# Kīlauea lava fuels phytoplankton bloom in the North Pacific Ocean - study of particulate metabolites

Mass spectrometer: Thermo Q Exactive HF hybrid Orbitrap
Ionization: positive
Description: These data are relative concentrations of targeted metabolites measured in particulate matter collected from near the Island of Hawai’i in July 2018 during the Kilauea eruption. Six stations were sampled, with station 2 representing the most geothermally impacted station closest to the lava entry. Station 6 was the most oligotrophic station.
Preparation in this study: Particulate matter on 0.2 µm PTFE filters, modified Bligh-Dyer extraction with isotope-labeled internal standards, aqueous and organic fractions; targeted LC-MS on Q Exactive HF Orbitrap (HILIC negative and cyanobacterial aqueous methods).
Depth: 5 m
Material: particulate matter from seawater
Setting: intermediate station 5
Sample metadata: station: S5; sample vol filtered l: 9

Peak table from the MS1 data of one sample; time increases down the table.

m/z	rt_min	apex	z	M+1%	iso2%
252.8008	0.94	7.1e4	-	-	-
144.9344	0.94	7.0e4	-	-	-
202.8741	0.94	5.9e4	-	-	-
199.1692	0.94	5.7e4	-	-	-
223.9392	0.94	5.3e4	-	-	-
330.7462	0.94	5.3e4	-	-	-
450.1388	0.95	2.8e5	-	-	-
414.1620	0.95	2.4e5	-	-	-
238.0934	0.95	1.8e5	-	-	-
273.1444	0.95	1.1e5	-	-	-
309.9391	0.95	8.3e4	-	-	-
174.5267	0.95	7.5e4	-	-	-
229.9377	0.95	7.1e4	-	-	-
494.0885	0.95	6.9e4	-	-	-
171.1379	0.95	6.7e4	-	-	-
229.9247	0.95	6.4e4	-	-	-
267.1815	0.95	9.8e4	-	-	-
221.1397	0.95	9.7e4	-	-	-
354.0888	0.95	8.9e4	-	-	-
239.9167	0.95	7.7e4	-	-	-
331.0728	0.95	6.6e4	-	-	-
102.5328	0.95	6.1e4	-	-	-
244.0237	0.96	2.6e5	-	-	-
214.9426	0.96	1.1e5	-	-	-
280.9931	0.96	8.1e4	-	-	-
310.8624	0.96	7.0e4	-	-	-
286.9418	0.96	6.8e4	-	-	-
191.9560	0.96	4.6e4	-	-	-
247.1289	0.96	3.4e5	-	-	-
332.9550	0.96	1.3e5	-	-	-
228.0800	0.96	8.6e4	-	-	-
233.1243	0.96	8.6e4	-	-	-
155.9920	0.96	7.8e4	-	-	-
204.9570	0.96	7.6e4	-	-	-
257.9771	0.96	7.3e4	-	-	-
313.8142	0.96	6.6e4	-	-	-
159.4994	0.96	5.4e4	-	-	-
296.8821	0.96	5.1e4	-	-	-
91.5429	0.96	4.9e4	-	-	-
375.0375	0.96	4.9e4	-	-	-
198.0622	0.97	2.5e5	-	-	-
197.1222	0.97	1.5e5	-	-	-
240.1090	0.97	1.0e5	-	-	-
191.9266	0.97	9.3e4	-	-	-
344.2180	0.97	9.0e4	-	-	-
213.0773	0.97	7.6e4	-	-	-
127.1119	0.97	6.2e4	-	-	-
123.0439	0.97	7.5e5	-	-	-
202.9971	0.97	6.0e5	-	-	-
147.0440	0.97	3.1e5	-	-	-
91.0547	0.97	2.7e5	-	-	-
226.0450	0.97	2.6e5	-	-	-
301.1394	0.97	1.9e5	-	-	-
323.0910	0.97	1.7e5	-	-	-
115.9577	0.97	1.3e5	-	-	-
110.5220	0.97	1.3e5	-	-	-
166.0724	0.97	1.2e5	-	-	-
163.0187	0.97	9.9e4	-	-	-
250.0558	0.97	9.8e4	-	-	-
235.9067	0.97	9.1e4	-	-	-
266.0336	0.97	9.1e4	-	-	-
299.1601	0.97	8.6e4	-	-	-
101.0281	0.97	6.5e4	-	-	-
318.9749	0.97	5.5e4	-	-	-
119.0494	0.98	3.9e5	-	-	-
317.1708	0.98	3.8e5	-	-	-
218.9746	0.98	2.8e5	-	-	-
336.1653	0.98	1.7e5	-	-	-
185.1648	0.98	1.4e5	-	-	-
331.1863	0.98	1.3e5	-	-	-
160.9821	0.98	1.1e5	-	-	-
183.0364	0.98	9.5e4	-	-	-
150.0583	0.98	8.5e4	-	-	-
121.0650	0.98	7.8e4	-	-	-
169.5638	0.98	6.0e4	-	-	-
329.1707	0.98	1.4e5	-	-	-
109.0651	0.98	8.1e4	-	-	-
143.0679	0.99	3.5e5	-	-	-
379.1476	0.99	2.5e5	-	-	-
194.1394	0.99	6.9e4	-	-	-
152.9831	0.99	6.6e4	-	-	-
114.0777	0.99	4.7e4	-	-	-
133.9681	1.00	1.3e5	-	-	-
261.1445	1.00	1.2e5	-	-	-
186.1488	1.00	6.5e4	-	-	-
180.5746	1.00	1.0e5	-	-	-
177.0509	1.00	1.0e5	-	-	-
114.4977	1.00	9.4e4	-	-	-
292.8880	1.00	6.2e4	-	-	-
194.0097	1.00	5.9e4	-	-	-
122.0966	1.00	5.7e4	-	-	-
217.1546	1.00	5.4e4	-	-	-
94.5460	1.01	5.2e5	-	-	-
338.1823	1.01	1.2e5	-	-	-
296.0709	1.01	1.0e5	-	-	-
144.0042	1.01	8.4e4	-	-	-
328.0877	1.01	7.8e4	-	-	-
154.9802	1.01	6.6e4	-	-	-
176.1281	1.01	6.2e4	-	-	-
293.9614	1.01	6.2e4	-	-	-
